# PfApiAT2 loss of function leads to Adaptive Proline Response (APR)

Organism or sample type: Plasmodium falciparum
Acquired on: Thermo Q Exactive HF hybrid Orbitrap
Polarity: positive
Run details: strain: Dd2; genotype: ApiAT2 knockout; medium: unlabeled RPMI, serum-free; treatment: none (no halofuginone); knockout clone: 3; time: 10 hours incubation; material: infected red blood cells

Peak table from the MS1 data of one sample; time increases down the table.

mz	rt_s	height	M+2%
104.107	715	4.3e5	-
146.154	715	2.1e5	-
214.079	716	4.0e5	-
146.159	716	4.6e5	-
216.096	716	2.3e5	-
214.079	717	3.7e5	-
72.081	717	1.5e6	-
112.112	717	1.3e6	-
186.214	717	5.5e5	-
124.087	717	4.8e5	-
146.154	717	2.1e5	-
369.249	718	1.4e6	-
144.982	718	7.7e5	-
187.218	718	3.4e5	-
72.081	718	1.4e6	-
72.081	720	1.4e6	-
112.112	720	1.2e6	-
146.154	720	2.1e5	-
75.092	720	2.7e5	-
124.087	720	4.7e5	-
72.081	721	1.4e6	-
216.095	722	2.2e5	-
112.112	723	1.2e6	-
473.119	723	7.4e5	-
124.087	723	5.2e5	-
186.213	723	6.1e5	-
112.051	723	2.2e5	-
72.081	724	1.3e6	-
142.948	724	2.5e5	-
118.086	724	1.6e6	-
186.213	724	6.1e5	-
214.079	724	4.0e5	-
344.065	724	2.3e5	-
187.218	725	2.8e5	-
186.213	726	6.1e5	-
146.159	726	4.0e5	-
187.218	726	2.7e5	-
118.086	727	1.5e6	-
118.065	727	7.8e5	-
216.096	728	2.3e5	-
